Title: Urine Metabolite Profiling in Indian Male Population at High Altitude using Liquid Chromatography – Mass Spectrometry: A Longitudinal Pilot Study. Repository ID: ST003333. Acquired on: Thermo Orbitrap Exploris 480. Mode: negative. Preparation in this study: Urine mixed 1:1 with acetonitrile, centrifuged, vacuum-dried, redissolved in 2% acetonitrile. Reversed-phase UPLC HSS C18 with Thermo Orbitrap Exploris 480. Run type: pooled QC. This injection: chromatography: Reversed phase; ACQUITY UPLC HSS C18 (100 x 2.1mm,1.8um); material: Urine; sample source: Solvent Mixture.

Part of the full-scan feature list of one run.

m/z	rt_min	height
754.0870	1.64	1.1e7
465.0624	1.64	5.7e6
230.0661	1.64	5.4e6
159.0656	1.64	4.8e6
726.0925	1.64	4.7e6
591.0241	1.64	3.7e6
530.1065	1.64	3.0e6
590.0798	1.64	3.0e6
477.0623	1.66	8.4e6
339.9787	1.66	2.8e6
201.0873	1.66	2.6e6
522.0831	1.66	2.4e6
1043.1114	1.66	2.2e6
710.0973	1.66	2.0e6
449.0675	1.66	1.9e6
782.0818	1.68	1.1e7
645.1266	1.68	4.5e6
384.0967	1.68	4.1e6
145.0501	1.68	3.6e6
619.0188	1.68	3.6e6
738.0924	1.68	2.9e6
261.0219	1.68	2.3e6
180.0657	1.68	1.9e6
357.9892	1.69	8.2e6
543.0339	1.69	4.5e6
282.0042	1.69	4.0e6
694.1682	1.69	3.6e6
534.1555	1.69	3.6e6
260.0137	1.69	3.0e6
525.0832	1.69	2.8e6
177.0220	1.69	2.6e6
260.0297	1.69	2.4e6
591.1048	1.69	2.0e6
157.0500	1.69	2.0e6
126.0305	1.71	9.0e6
580.0955	1.71	8.0e6
280.0849	1.71	3.7e6
379.9712	1.71	3.4e6
531.1049	1.71	3.1e6
449.1031	1.71	2.4e6
488.1689	1.71	2.2e6
305.0437	1.71	2.0e6
264.0536	1.72	7.3e6
143.0345	1.72	6.3e6
148.9909	1.72	2.8e6
231.9911	1.72	2.2e6
100.0766	1.72	2.0e6
102.0558	1.74	7.7e6
134.0607	1.74	4.0e6
711.0453	1.74	3.8e6
606.1699	1.74	3.4e6
196.0099	1.74	1.9e6
450.0151	1.76	7.1e6
151.0607	1.76	6.7e6
509.0585	1.76	6.2e6
179.0535	1.76	5.5e6
186.0765	1.76	4.9e6
613.0809	1.76	4.2e6
417.0327	1.76	4.0e6
317.0978	1.76	3.5e6
297.1179	1.76	3.0e6
189.9850	1.76	2.9e6
263.1026	1.76	2.8e6
165.0187	1.76	2.7e6
639.1389	1.76	2.6e6
109.0292	1.76	2.5e6
314.0981	1.76	2.3e6
471.9968	1.76	2.3e6
126.0557	1.76	2.3e6
286.9525	1.76	2.0e6
147.0658	1.77	9.3e6
133.0502	1.77	7.3e6
405.0955	1.77	7.0e6
345.1400	1.77	6.8e6
476.1323	1.77	4.7e6
542.0444	1.77	3.7e6
157.0500	1.77	2.9e6
535.1330	1.77	2.2e6
173.0924	1.79	1.2e7
280.0273	1.79	5.6e6
273.0608	1.79	1.9e6
308.9344	1.79	1.9e6
535.1758	1.81	1.1e7
544.1538	1.81	7.4e6
431.2128	1.81	6.3e6
307.9892	1.81	3.8e6
193.0346	1.81	2.7e6
313.0699	1.81	2.6e6
216.0999	1.81	2.5e6
169.0135	1.81	2.3e6
298.0684	1.81	2.1e6
443.1071	1.81	2.0e6
221.0116	1.81	2.0e6
187.0241	1.82	5.8e6
303.0280	1.82	5.4e6
267.0724	1.82	3.3e6
383.1178	1.82	3.2e6
181.0710	1.82	3.1e6
155.0456	1.82	2.7e6
331.0770	1.82	2.6e6
426.0108	1.82	2.4e6
648.1170	1.82	2.4e6
421.0905	1.84	1.0e7
540.1812	1.84	4.7e6
534.0315	1.84	4.1e6
234.0067	1.84	3.5e6
551.1277	1.84	3.1e6
252.0727	1.84	2.8e6
537.0644	1.84	2.0e6
250.0380	1.85	1.5e7
387.0235	1.85	7.3e6
530.0587	1.85	5.8e6
116.0172	1.85	5.3e6
525.0533	1.85	4.9e6
205.9799	1.85	2.8e6
535.0377	1.85	2.5e6
484.0568	1.85	2.4e6
324.9293	1.85	2.0e6
504.0289	1.87	1.3e7
197.0673	1.87	8.5e6
477.0798	1.87	6.0e6
329.0500	1.87	4.9e6
183.0482	1.87	4.8e6
506.1141	1.87	2.5e6
283.0672	1.87	2.4e6
644.1443	1.87	2.2e6
501.1089	1.87	2.2e6
438.0626	1.87	1.9e6
206.9959	1.87	1.9e6
279.0029	1.87	1.9e6
194.0484	1.89	1.2e7
171.0656	1.89	5.2e6
278.0692	1.89	5.2e6
205.0708	1.89	3.4e6
422.0381	1.89	3.1e6
480.0843	1.89	2.9e6
369.0593	1.89	2.6e6
578.0831	1.89	2.0e6
157.0765	1.90	4.9e6
129.0553	1.90	2.3e6
115.0094	1.90	2.3e6
543.1269	1.90	2.0e6
234.9908	1.92	1.7e7
138.0556	1.92	1.5e7
262.0743	1.92	9.1e6
126.0305	1.92	8.6e6
329.0865	1.92	7.0e6
623.1196	1.92	2.8e6
274.1285	1.92	2.2e6
162.0224	1.94	1.1e7
396.0081	1.94	8.1e6
112.0514	1.94	5.1e6
197.8071	1.94	4.7e6
135.0298	1.94	3.5e6
597.0897	1.94	2.9e6
373.0984	1.95	5.6e6
388.0328	1.95	3.4e6
230.0660	1.95	2.6e6
543.0571	1.95	2.4e6
445.0903	1.97	1.6e7
220.0640	1.97	5.2e6
289.0553	1.97	4.3e6
206.9761	1.98	7.3e6
213.1236	1.98	2.4e6
215.9963	1.98	2.0e6
233.0115	2.00	7.1e6
252.0537	2.00	4.8e6
198.0480	2.00	3.5e6
116.0350	2.00	2.8e6
379.1593	2.00	2.0e6
161.0449	2.02	3.7e6
144.0298	2.03	1.0e7
174.0765	2.03	6.7e6
293.0866	2.03	3.2e6
213.0872	2.05	4.0e6
211.0716	2.05	3.0e6
267.1339	2.05	2.7e6
297.1179	2.05	2.5e6
328.0807	2.05	2.4e6
238.0203	2.05	2.3e6
185.0924	2.05	2.3e6
179.0176	2.05	2.2e6
125.0241	2.07	1.7e7
288.1189	2.07	1.1e7
344.0386	2.07	5.4e6
302.0505	2.07	4.0e6
270.1084	2.07	3.6e6
265.0918	2.07	2.9e6
287.0877	2.07	2.8e6
326.0505	2.07	2.5e6
219.9912	2.07	2.2e6
206.9959	2.08	6.1e6
181.0710	2.08	2.8e6
149.0450	2.08	2.6e6
231.0976	2.08	1.9e6
188.0920	2.10	2.5e6
178.0532	2.11	1.2e7
154.9980	2.11	1.2e7
206.0378	2.11	9.5e6
301.0553	2.11	6.5e6
